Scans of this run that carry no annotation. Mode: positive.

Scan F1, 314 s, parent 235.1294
#Ion m/z | Rel. Int.
107.0872 | 11.2
113.9596 | 8.4
116.9513 | 17.8
119.8858 | 10.4
122.0594 | 9.0
128.9844 | 10.6
130.0648 | 9.9
131.0039 | 10.1
132.0036 | 6.2
139.0135 | 13.0
141.8957 | 9.3
151.0719 | 12.3
160.9065 | 9.9
163.9706 | 11.9
172.1122 | 17.0
175.0305 | 11.7
185.9312 | 11.7
193.1328 | 6.4
194.9264 | 11.9
194.9931 | 9.3
198.9116 | 13.0
203.1414 | 9.7
209.9881 | 11.2
210.9475 | 7.3
211.0516 | 5.5
213.9178 | 10.8
221.1917 | 6.8
233.1047 | 9.0
235.1294 | 100.0

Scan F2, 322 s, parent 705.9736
#Ion m/z | Rel. Int.
107.9705 | 7.7
177.0109 | 11.0
199.1139 | 12.2
219.9563 | 8.1
267.9944 | 7.3
269.1229 | 7.9
321.1048 | 9.2
347.9040 | 8.3
359.1333 | 10.0
378.0258 | 8.1
429.2313 | 8.4
446.1306 | 8.6
450.9314 | 13.4
456.8462 | 13.4
479.9835 | 9.8
484.2266 | 10.0
485.5369 | 7.7
486.4276 | 10.0
489.0867 | 10.0
491.9253 | 8.6
495.4984 | 8.8
499.1333 | 8.3
522.8541 | 7.9
535.2824 | 9.8
554.6976 | 9.2
582.0009 | 8.3
587.0098 | 7.3
589.1865 | 7.1
620.8811 | 7.9
641.0873 | 9.8
644.0084 | 100.0
645.0126 | 16.5
657.6149 | 13.2
660.8034 | 9.8
668.4122 | 7.9
690.8720 | 10.2

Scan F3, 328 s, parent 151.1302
#Ion m/z | Rel. Int.
106.0633 | 5.3
120.0792 | 11.7
134.0959 | 35.8
135.1033 | 100.0
136.1078 | 18.3
151.1295 | 13.9

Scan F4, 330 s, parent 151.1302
#Ion m/z | Rel. Int.
106.0707 | 4.7
120.0812 | 9.9
121.0830 | 7.0
122.0991 | 7.7
132.0038 | 4.6
134.0960 | 28.2
134.9398 | 4.9
135.1040 | 100.0
136.1072 | 13.8
151.1315 | 24.9

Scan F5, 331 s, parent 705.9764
#Ion m/z | Rel. Int.
107.9664 | 8.2
207.1408 | 12.6
243.0817 | 10.3
287.0590 | 10.5
325.2012 | 11.4
337.7815 | 9.9
365.1415 | 10.9
366.8914 | 8.0
407.8612 | 12.8
472.0116 | 8.8
486.0765 | 10.1
513.9412 | 9.9
514.2254 | 9.3
536.2867 | 11.6
542.0725 | 11.8
559.1125 | 10.3
571.3434 | 14.3
579.2004 | 14.9
582.0047 | 14.5
587.3281 | 7.8
602.0333 | 8.2
603.0397 | 9.9
622.9608 | 7.8
625.8352 | 8.8
642.0250 | 15.2
642.8422 | 11.2
643.9427 | 8.6
644.0097 | 100.0
644.2609 | 7.6
645.0152 | 20.2
647.8930 | 8.2
667.0392 | 9.3
672.2614 | 7.6
681.1298 | 8.0
691.3273 | 9.7
705.9814 | 19.4

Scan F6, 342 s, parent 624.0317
#Ion m/z | Rel. Int.
393.9705 | 4.1
475.9930 | 4.0
477.9877 | 4.2
540.0066 | 11.3
558.0139 | 5.1
622.0288 | 100.0

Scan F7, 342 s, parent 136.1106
#Ion m/z | Rel. Int.
91.0547 | 10.8
120.0777 | 8.9
121.0895 | 31.0
123.0885 | 5.0
133.9820 | 13.3
136.1131 | 100.0

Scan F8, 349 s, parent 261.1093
#Ion m/z | Rel. Int.
100.9878 | 5.9
101.9480 | 16.3
120.0842 | 5.7
132.9634 | 6.2
135.0253 | 5.9
136.9539 | 4.5
142.0642 | 7.7
160.0645 | 5.1
174.9858 | 5.9
181.9406 | 7.8
184.1297 | 6.0
216.9412 | 9.4
217.8627 | 4.9
219.8913 | 7.5
227.9408 | 8.8
228.1301 | 7.3
228.1602 | 7.5
229.0961 | 5.1
237.9734 | 7.4
239.0523 | 4.5
244.1316 | 3.6
245.0030 | 5.9
257.0123 | 5.6
259.1449 | 6.2
261.1081 | 100.0

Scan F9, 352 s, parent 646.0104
#Ion m/z | Rel. Int.
382.0334 | 4.5
644.0106 | 100.0

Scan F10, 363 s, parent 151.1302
#Ion m/z | Rel. Int.
105.0559 | 5.1
106.0619 | 4.4
107.0760 | 6.0
115.0564 | 4.5
118.0611 | 4.1
119.0706 | 5.6
120.0793 | 15.9
121.0881 | 4.3
127.0030 | 5.3
134.0958 | 37.9
135.1031 | 100.0
136.1064 | 12.4
151.1296 | 26.5

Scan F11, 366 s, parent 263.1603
#Ion m/z | Rel. Int.
114.9540 | 6.3
121.0961 | 4.7
134.9429 | 7.1
135.9310 | 6.8
136.9982 | 7.0
146.9928 | 6.5
150.9766 | 6.3
154.0686 | 6.0
158.9209 | 5.5
163.1384 | 5.2
174.0025 | 8.3
174.0445 | 9.1
174.9858 | 8.5
178.0742 | 5.2
178.8878 | 6.1
182.9487 | 7.0
183.1102 | 8.0
190.1408 | 3.2
197.9753 | 6.7
198.0873 | 9.5
217.0438 | 5.2
229.9885 | 8.0
234.0507 | 7.2
241.0195 | 5.7
242.9420 | 3.7
246.0602 | 7.2
250.9512 | 5.1
252.9287 | 8.2
255.9605 | 9.2
256.0974 | 6.5
260.0555 | 3.0
261.1159 | 4.7
261.1897 | 5.5
263.1608 | 100.0

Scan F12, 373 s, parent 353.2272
#Ion m/z | Rel. Int.
111.9144 | 9.7
141.0672 | 11.1
168.1406 | 12.5
175.0095 | 11.1
178.0610 | 10.2
185.9815 | 14.1
187.1476 | 14.8
208.9319 | 13.4
209.9515 | 11.1
212.9032 | 11.8
217.1288 | 15.5
219.1423 | 13.9
228.9123 | 10.0
229.0478 | 13.4
240.9978 | 11.6
243.0195 | 11.3
246.9257 | 10.0
247.9368 | 12.0
256.0082 | 9.5
264.8951 | 10.0
293.9344 | 10.4
299.8566 | 12.7
305.8762 | 10.9
307.9576 | 11.1
308.9503 | 13.7
311.9415 | 12.0
312.9338 | 11.6
315.1943 | 11.6
317.0874 | 9.7
328.9985 | 13.9
331.1172 | 9.3
331.9326 | 12.3
348.7396 | 12.3
351.1297 | 14.8
353.2292 | 100.0

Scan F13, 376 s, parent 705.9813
#Ion m/z | Rel. Int.
184.0811 | 14.3
291.0720 | 12.1
316.6904 | 10.8
330.1295 | 15.6
357.1823 | 13.6
366.1369 | 10.0
371.0123 | 12.8
404.2038 | 11.5
413.0342 | 13.9
413.9772 | 12.1
444.1530 | 8.9
446.2063 | 11.9
449.3607 | 9.3
502.8574 | 13.4
505.9818 | 12.3
530.2019 | 13.6
542.1790 | 9.1
543.1480 | 9.1
551.8561 | 9.3
557.2505 | 10.8
561.7273 | 12.3
561.8358 | 16.2
563.2047 | 11.7
588.1000 | 10.8
602.0198 | 14.1
610.1961 | 14.9
618.9536 | 14.3
619.3101 | 10.6
635.0397 | 13.0
638.9324 | 10.8
644.0104 | 100.0
644.8167 | 16.5
645.0136 | 13.4
648.3439 | 10.2
662.1292 | 11.0
705.9894 | 14.5

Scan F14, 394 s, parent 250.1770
#Ion m/z | Rel. Int.
105.0682 | 7.8
132.0356 | 13.3
137.1310 | 8.8
160.8914 | 5.8
164.9814 | 9.9
166.9377 | 7.5
170.0091 | 6.2
173.1268 | 3.7
174.9990 | 6.3
180.9434 | 10.1
186.8102 | 6.5
188.2438 | 6.7
194.0799 | 9.9
198.9595 | 8.0
200.1036 | 9.6
201.9519 | 9.7
202.9969 | 8.6
203.9109 | 7.8
205.0379 | 8.0
213.0339 | 7.3
217.0878 | 16.2
223.9561 | 8.0
227.9708 | 5.7
229.9946 | 9.7
233.1200 | 5.5
241.0411 | 5.8
248.0842 | 10.6
250.1781 | 100.0

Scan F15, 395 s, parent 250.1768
#Ion m/z | Rel. Int.
110.9732 | 5.5
112.9548 | 5.0
128.9822 | 7.8
134.9420 | 4.2
160.1123 | 5.7
160.9242 | 9.4
167.9110 | 9.6
170.0298 | 3.1
170.9549 | 4.6
176.1196 | 8.3
177.9786 | 5.5
180.9835 | 7.0
181.1415 | 6.8
184.9461 | 5.9
185.9652 | 5.7
192.9420 | 9.0
194.2268 | 7.3
200.9632 | 6.4
201.9829 | 9.0
204.9296 | 6.8
204.9980 | 5.6
205.0607 | 7.7
208.0095 | 6.3
210.1274 | 7.8
217.0907 | 5.2
225.9828 | 15.5
228.0038 | 8.9
233.0593 | 9.4
239.1199 | 7.0
248.1312 | 11.1
250.1770 | 100.0

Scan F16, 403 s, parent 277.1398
#Ion m/z | Rel. Int.
131.0883 | 11.0
145.0616 | 11.9
147.0314 | 9.0
148.9464 | 11.0
150.9008 | 11.4
157.9089 | 9.2
160.8839 | 8.8
179.0689 | 7.3
183.9143 | 9.2
192.8923 | 6.1
194.9346 | 11.6
198.9594 | 9.7
200.9435 | 13.9
201.0460 | 21.1
211.9779 | 7.2
212.9432 | 9.0
213.9324 | 10.5
217.1670 | 8.6
219.0569 | 10.3
221.1474 | 12.3
221.9887 | 12.1
226.9803 | 10.6
228.1241 | 12.8
228.9424 | 10.1
230.9584 | 8.4
233.0700 | 10.5
245.9915 | 10.6
251.0711 | 11.6
253.9743 | 10.6
254.9490 | 12.1
256.0305 | 10.6
258.9622 | 12.1
259.9560 | 11.4
275.1222 | 10.3
275.1555 | 10.5
277.1413 | 100.0

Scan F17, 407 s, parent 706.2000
#Ion m/z | Rel. Int.
241.0936 | 11.3
372.9583 | 9.3
397.9780 | 15.4
452.8648 | 11.5
455.9958 | 12.2
478.1974 | 11.8
489.9100 | 10.4
494.9446 | 12.0
539.4528 | 10.4
553.9337 | 9.3
557.1752 | 12.0
558.1809 | 12.4
570.5300 | 15.8
589.9450 | 9.5
602.0153 | 9.3
602.1649 | 11.5
603.8021 | 9.5
606.0195 | 9.7
613.1492 | 9.5
613.5583 | 12.2
616.9744 | 10.0
617.1888 | 12.2
618.1834 | 19.2
619.1415 | 11.8
622.0442 | 9.7
634.1459 | 19.5
644.0087 | 100.0
645.0175 | 23.5
645.1905 | 9.3
664.4868 | 9.5
666.1860 | 13.8
676.2404 | 10.9
680.0081 | 12.4
682.9591 | 12.0
704.2280 | 13.6
706.1945 | 10.6

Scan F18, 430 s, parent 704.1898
#Ion m/z | Rel. Int.
259.2410 | 13.7
289.9152 | 10.4
290.9836 | 10.2
312.1170 | 9.8
327.2285 | 9.8
365.1342 | 11.6
368.9450 | 8.6
374.1430 | 10.2
398.2083 | 9.2
427.1515 | 11.8
455.9363 | 9.2
465.5093 | 8.8
471.9207 | 11.6
477.8710 | 13.3
504.8810 | 9.6
506.8998 | 12.7
559.9739 | 8.8
562.0055 | 9.8
572.0618 | 16.1
575.1171 | 8.8
576.8270 | 11.0
589.1960 | 14.1
600.9398 | 9.0
617.1426 | 9.8
617.8795 | 9.8
625.6857 | 13.3
632.1857 | 14.7
634.1522 | 11.8
636.7760 | 10.6
644.0165 | 100.0
645.0098 | 20.8
645.2614 | 9.0
646.0046 | 9.6
663.1639 | 10.0
702.1909 | 9.2
704.1951 | 15.9

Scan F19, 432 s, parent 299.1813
#Ion m/z | Rel. Int.
119.9534 | 6.3
125.1260 | 5.5
128.0639 | 7.6
133.8990 | 6.8
136.9469 | 5.7
137.9899 | 6.4
154.9790 | 7.6
155.0855 | 7.4
157.1071 | 7.1
157.9088 | 6.7
163.0977 | 6.5
170.9601 | 6.8
173.1503 | 7.7
184.9758 | 6.3
187.1639 | 5.5
188.9188 | 9.9
194.1103 | 8.0
197.9108 | 6.7
198.0313 | 5.8
208.1214 | 5.0
210.9620 | 5.9
215.0400 | 5.8
216.9382 | 5.7
217.1552 | 6.0
219.1334 | 6.8
223.0188 | 5.3
237.9334 | 5.2
238.1177 | 5.1
244.9438 | 5.0
254.9680 | 5.0
257.2444 | 6.1
257.2664 | 12.6
263.0617 | 7.2
263.9531 | 6.5
264.2250 | 5.2
299.1815 | 100.0

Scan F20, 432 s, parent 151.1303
#Ion m/z | Rel. Int.
91.0546 | 7.6
95.0826 | 4.2
107.0728 | 4.6
120.0789 | 10.4
134.0967 | 49.7
135.1034 | 100.0
136.1075 | 35.1
149.1155 | 5.7
151.1300 | 22.3

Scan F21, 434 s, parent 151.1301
#Ion m/z | Rel. Int.
120.0801 | 11.3
121.0852 | 5.1
134.0966 | 50.0
135.1038 | 100.0
136.1062 | 29.9
151.1301 | 22.8

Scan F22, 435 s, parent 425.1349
#Ion m/z | Rel. Int.
84.9615 | 13.4
143.0075 | 14.8
174.8937 | 9.0
176.1435 | 7.6
204.0446 | 6.0
209.9891 | 10.3
217.1583 | 9.4
229.9192 | 6.1
248.8811 | 9.7
265.0087 | 10.1
266.9724 | 6.3
270.0771 | 11.7
295.2052 | 9.2
296.2011 | 6.1
303.3026 | 12.1
307.1411 | 9.6
309.1394 | 7.8
311.1723 | 6.5
311.9733 | 10.3
313.2154 | 9.6
315.0602 | 10.3
320.9836 | 12.1
322.1364 | 8.1
333.9591 | 9.2
337.9718 | 6.3
339.3708 | 11.2
341.4124 | 8.5
348.9963 | 10.5
352.0330 | 10.1
357.2237 | 7.6
359.2465 | 6.5
364.8548 | 7.4
387.9378 | 8.1
391.4698 | 9.7
402.8646 | 7.9
425.1396 | 100.0

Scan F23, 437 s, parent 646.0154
#Ion m/z | Rel. Int.
134.9964 | 5.3
249.8239 | 5.6
257.1624 | 4.8
259.1930 | 6.8
269.9365 | 4.3
310.8774 | 4.0
365.1171 | 4.8
393.3109 | 4.0
410.1715 | 4.2
434.1603 | 5.0
532.4406 | 4.5
540.9424 | 4.2
559.0607 | 4.7
559.4373 | 4.2
574.1583 | 4.2
578.6593 | 4.2
604.9765 | 4.2
626.2186 | 5.1
631.1788 | 4.8
636.7058 | 4.1
644.0104 | 100.0
646.0170 | 10.2

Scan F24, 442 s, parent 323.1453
#Ion m/z | Rel. Int.
105.0723 | 20.9
136.9470 | 19.8
144.0423 | 13.5
164.9278 | 13.5
178.0159 | 12.7
192.8979 | 17.2
192.9863 | 16.9
193.0831 | 11.9
193.1190 | 17.7
197.1418 | 15.9
200.9181 | 9.3
202.9657 | 12.7
206.9689 | 9.8
213.1647 | 11.9
215.0605 | 13.5
224.1468 | 16.7
226.9440 | 10.6
239.0585 | 9.5
240.9856 | 13.0
245.0000 | 6.1
247.9307 | 11.1
251.1311 | 10.3
262.9273 | 10.1
274.8866 | 8.7
274.9097 | 10.3
284.3006 | 13.5
292.1153 | 11.1
298.1120 | 23.0
306.2105 | 6.3
307.1167 | 6.6
316.9778 | 9.8
321.1298 | 8.5
321.1762 | 13.0
321.2475 | 12.2
323.1457 | 100.0

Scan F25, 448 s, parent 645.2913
#Ion m/z | Rel. Int.
253.0967 | 22.0
313.2049 | 22.0
326.9479 | 20.1
343.9583 | 23.2
360.1676 | 21.6
365.1286 | 27.4
370.1848 | 42.9
386.1447 | 24.7
400.1649 | 22.0
417.9511 | 23.2
426.9625 | 20.1
432.1805 | 22.4
439.4137 | 24.7
463.2069 | 31.7
465.1876 | 21.6
474.0418 | 26.3
479.8878 | 22.0
487.9388 | 20.1
489.8531 | 23.2
494.2260 | 75.3
495.2235 | 20.5
507.4110 | 20.8
509.2193 | 22.4
522.9431 | 20.8
533.0518 | 22.0
537.9150 | 20.1
539.8832 | 26.3
566.2101 | 23.6
568.1655 | 20.8
570.8252 | 23.9
581.2396 | 100.0
582.2366 | 95.8
598.8198 | 20.1
613.2648 | 45.9
622.0026 | 23.9
642.3631 | 24.3

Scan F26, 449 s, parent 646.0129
#Ion m/z | Rel. Int.
148.0759 | 4.1
265.9784 | 4.8
282.9065 | 4.3
293.9449 | 4.2
301.1713 | 4.0
315.1310 | 4.9
365.1134 | 4.2
392.9756 | 4.3
409.1486 | 4.3
419.9268 | 4.0
430.1597 | 5.4
464.6512 | 4.0
488.0664 | 4.5
494.2360 | 5.9
558.1578 | 4.4
581.2392 | 10.0
582.2309 | 7.2
583.0292 | 4.5
586.4268 | 4.7
598.8929 | 4.8
613.3007 | 8.5
622.0920 | 4.0
641.0372 | 4.5
644.0100 | 100.0

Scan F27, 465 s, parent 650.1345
#Ion m/z | Rel. Int.
215.1773 | 14.7
298.9511 | 14.4
317.1624 | 13.9
320.8553 | 13.6
334.2138 | 13.6
334.8727 | 13.3
368.1009 | 15.6
435.8456 | 16.1
467.1040 | 13.1
469.8177 | 14.4
471.4670 | 15.0
510.1494 | 14.2
513.1384 | 23.3
520.0502 | 14.2
526.9443 | 17.2
527.1498 | 48.9
528.1648 | 13.6
532.1163 | 13.3
541.1370 | 15.8
542.1136 | 13.3
542.1493 | 25.3
555.1418 | 31.1
559.5457 | 15.0
570.1549 | 14.2
588.1342 | 18.1
589.1517 | 16.1
590.1629 | 13.6
591.1279 | 32.8
592.1260 | 20.6
593.1429 | 21.9
614.1587 | 18.6
633.1747 | 22.5
647.1404 | 16.7
648.1492 | 36.9
648.1920 | 34.2
650.1365 | 100.0

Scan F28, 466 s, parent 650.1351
#Ion m/z | Rel. Int.
234.8615 | 8.9
277.9274 | 9.8
284.9185 | 8.0
322.2007 | 8.2
339.1950 | 8.3
358.2439 | 7.3
432.1188 | 8.2
496.1515 | 8.6
497.1406 | 11.5
509.1373 | 8.3
510.1390 | 9.4
524.1544 | 11.3
525.1631 | 20.4
526.1497 | 7.9
527.1521 | 7.4
528.1444 | 11.0
529.1852 | 10.1
541.8920 | 7.3
542.1368 | 36.5
543.1298 | 12.4
544.1594 | 7.6
555.1439 | 18.8
556.1412 | 15.3
569.1555 | 9.7
576.1488 | 7.6
591.1213 | 16.7
592.1251 | 8.2
593.1457 | 7.6
605.3096 | 8.3
605.9067 | 7.9
607.5396 | 8.6
615.1915 | 14.3
616.1729 | 15.3
647.1589 | 9.5
648.1559 | 21.3
650.1379 | 100.0

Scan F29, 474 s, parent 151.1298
#Ion m/z | Rel. Int.
120.0791 | 8.0
134.0958 | 32.7
135.1034 | 100.0
136.1075 | 15.0
148.1146 | 5.7
151.1302 | 28.4

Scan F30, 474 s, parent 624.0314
#Ion m/z | Rel. Int.
413.9782 | 4.4
475.9937 | 4.6
477.9867 | 6.3
540.0057 | 12.1
622.0291 | 100.0

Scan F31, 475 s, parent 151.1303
#Ion m/z | Rel. Int.
120.0812 | 12.9
134.0963 | 24.0
135.1035 | 100.0
136.1055 | 10.2
151.1300 | 27.9

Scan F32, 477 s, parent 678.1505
#Ion m/z | Rel. Int.
217.0294 | 12.1
221.1416 | 12.3
285.1941 | 12.1
340.1891 | 8.7
347.8820 | 8.9
355.9761 | 9.5
357.2004 | 10.1
359.1826 | 13.4
361.2411 | 10.1
388.9226 | 11.3
395.1407 | 10.7
424.9500 | 10.3
450.8303 | 12.1
464.8659 | 10.5
500.9895 | 10.9
507.1333 | 13.6
519.1428 | 9.3
519.1839 | 8.9
524.2433 | 10.9
537.6198 | 10.1
557.1630 | 18.2
558.1653 | 21.3
573.1481 | 9.3
591.1891 | 8.5
616.1768 | 100.0
617.1756 | 63.8
618.1808 | 33.8
619.1782 | 10.5
635.1254 | 11.5
636.0184 | 9.1
638.6663 | 11.7
642.1767 | 12.3
654.1619 | 8.9
657.1255 | 12.5
660.1316 | 9.5
676.1406 | 11.5

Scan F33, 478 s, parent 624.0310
#Ion m/z | Rel. Int.
475.9899 | 5.5
477.9920 | 5.4
540.0032 | 14.5
558.0134 | 5.1
622.0292 | 100.0
624.0356 | 4.4

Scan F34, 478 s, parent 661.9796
#Ion m/z | Rel. Int.
250.9609 | 10.6
285.0730 | 14.3
314.0754 | 8.8
339.1547 | 9.7
343.2271 | 10.4
362.6609 | 10.2
374.0932 | 12.3
376.8660 | 11.1
406.9695 | 8.3
408.3076 | 10.2
430.1432 | 9.0
467.0266 | 8.1
495.4366 | 12.3
500.1522 | 9.3
516.9596 | 8.5
528.9152 | 10.6
529.9455 | 9.3
545.1677 | 9.9
547.1398 | 11.8
551.0057 | 10.0
560.1646 | 9.2
569.2334 | 14.8
570.6350 | 9.5
570.8347 | 12.9
613.6819 | 8.8
614.1849 | 8.1
616.1701 | 12.0
617.1752 | 100.0
618.1808 | 97.7
619.1812 | 36.3
635.1972 | 15.3
640.1960 | 13.4
647.1791 | 13.6
657.5233 | 8.1
659.9859 | 47.5
661.9783 | 28.2

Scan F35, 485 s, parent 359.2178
#Ion m/z | Rel. Int.
97.9648 | 12.6
99.9823 | 11.5
125.9847 | 10.7
147.1136 | 13.9
162.0549 | 10.0
163.0826 | 14.6
167.0818 | 10.5
182.9812 | 11.1
188.8725 | 9.6
201.0903 | 13.5
214.9322 | 13.1
222.0126 | 12.9
222.1609 | 12.4
226.1058 | 15.7
231.1794 | 12.9
260.1328 | 11.5
273.0091 | 11.8
292.9052 | 14.8
299.0510 | 11.3
301.1921 | 10.0
310.9162 | 9.6
313.1345 | 12.9
316.0714 | 10.2
320.0538 | 15.0
321.1621 | 12.2
328.0753 | 12.4
329.0818 | 13.5
338.6821 | 11.8
339.0008 | 11.3
339.2317 | 12.6
340.0789 | 9.6
341.2507 | 12.0
346.0789 | 13.5
354.7306 | 12.6
357.2057 | 14.6
359.2176 | 100.0

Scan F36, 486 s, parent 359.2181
#Ion m/z | Rel. Int.
97.9687 | 5.1
151.1063 | 7.4
162.0548 | 5.5
163.0698 | 4.2
183.1184 | 4.1
185.9382 | 4.3
193.9303 | 5.2
211.1414 | 4.9
223.0219 | 4.4
232.9348 | 5.2
233.1143 | 4.1
238.9693 | 3.6
275.9303 | 3.8
277.0190 | 5.9
283.1106 | 3.1
283.8109 | 3.6
297.1850 | 3.2
297.8510 | 5.3
310.9898 | 4.9
311.9557 | 3.6
313.2013 | 2.8
315.2298 | 4.0
316.0431 | 3.5
318.1056 | 5.2
319.9540 | 4.2
329.2045 | 5.3
331.2225 | 2.7
337.0677 | 5.4
337.1966 | 4.4
338.0962 | 6.3
343.2278 | 5.3
347.0805 | 4.0
355.1204 | 3.3
357.2109 | 7.2
359.2195 | 100.0

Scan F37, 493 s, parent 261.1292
#Ion m/z | Rel. Int.
101.9501 | 13.6
107.9644 | 13.6
129.0705 | 9.4
131.0816 | 13.0
149.1312 | 6.0
161.1239 | 12.5
170.9421 | 13.4
171.1399 | 6.9
174.9859 | 11.9
175.1439 | 10.1
179.9170 | 9.4
182.1637 | 11.6
189.1707 | 13.6
189.9489 | 16.6
193.0058 | 10.5
194.0884 | 7.6
206.9576 | 11.2
216.8799 | 13.9
220.1188 | 8.3
221.1416 | 12.5
222.8942 | 8.7
229.9435 | 7.6
235.1758 | 14.8
236.9432 | 7.6
238.1364 | 10.5
239.9642 | 10.1
252.1762 | 16.8
252.9511 | 15.2
259.1689 | 19.2
261.1303 | 100.0

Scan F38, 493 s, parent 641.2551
#Ion m/z | Rel. Int.
159.9715 | 47.0
263.0814 | 45.5
267.1547 | 46.3
269.1230 | 43.3
299.1164 | 42.5
300.1086 | 46.3
308.9332 | 53.0
309.1215 | 41.0
311.1409 | 40.3
311.1689 | 48.5
319.9648 | 46.3
324.8391 | 40.3
337.0286 | 41.8
343.1247 | 38.8
352.0929 | 41.8
356.9944 | 56.7
357.2051 | 41.0
402.9167 | 37.3
430.1309 | 43.3
454.9089 | 41.0
462.2029 | 65.7
473.9119 | 40.3
486.0943 | 44.0
487.8335 | 39.6
494.2271 | 76.9
501.3504 | 38.8
503.8489 | 47.0
528.8833 | 40.3
537.1631 | 42.5
575.1510 | 37.3
575.8481 | 44.0
576.0964 | 41.0
600.9061 | 37.3
613.2524 | 37.3
639.1693 | 38.1
639.3384 | 100.0

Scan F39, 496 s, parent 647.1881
#Ion m/z | Rel. Int.
133.0668 | 8.9
267.1318 | 8.3
309.9553 | 8.7
319.0611 | 9.9
327.2394 | 10.8
329.2189 | 15.3
330.2091 | 8.9
343.1393 | 11.7
365.1552 | 9.9
487.1215 | 9.3
490.9196 | 9.7
513.8916 | 10.4
533.8010 | 8.1
540.5168 | 10.6
541.1555 | 9.5
544.1598 | 9.9
545.6464 | 8.7
549.3718 | 8.1
550.2165 | 12.9
557.0157 | 9.1
557.1769 | 8.9
558.1389 | 8.9
559.1315 | 8.5
570.1549 | 8.3
577.5254 | 8.9
578.9611 | 12.1
581.1612 | 10.0
581.2548 | 9.1
605.9071 | 8.3
606.2256 | 9.5
624.1884 | 7.8
629.1655 | 9.3
631.1573 | 8.0
635.7723 | 10.6
644.0082 | 100.0
645.0150 | 35.4

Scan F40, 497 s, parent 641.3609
#Ion m/z | Rel. Int.
133.1012 | 17.7
155.0262 | 15.5
199.0157 | 21.3
279.1397 | 13.2
319.8757 | 15.2
327.2286 | 18.4
350.1685 | 13.2
359.1749 | 23.5
359.2201 | 22.3
391.9307 | 19.7
415.9760 | 18.1
434.8615 | 14.2
452.8862 | 13.5
465.3319 | 17.7
466.3214 | 18.1
482.9007 | 12.6
501.1407 | 14.5
502.3310 | 17.4
505.8700 | 19.0
512.3273 | 19.0
535.1674 | 12.9
545.8323 | 16.8
546.3998 | 16.5
549.1713 | 15.2
552.9742 | 12.9
557.1661 | 24.5
564.9301 | 15.2
577.0663 | 15.2
596.8246 | 12.6
600.5840 | 13.2
607.9958 | 17.7
609.2478 | 17.4
612.5632 | 18.1
614.1652 | 15.8
622.0025 | 14.5
641.3654 | 100.0

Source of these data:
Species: Streptococcus vestibularis
Instrument: maXis
Preparation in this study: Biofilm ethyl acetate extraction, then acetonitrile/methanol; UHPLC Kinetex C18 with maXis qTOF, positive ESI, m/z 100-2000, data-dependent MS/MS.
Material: biofilm extract
Dataset: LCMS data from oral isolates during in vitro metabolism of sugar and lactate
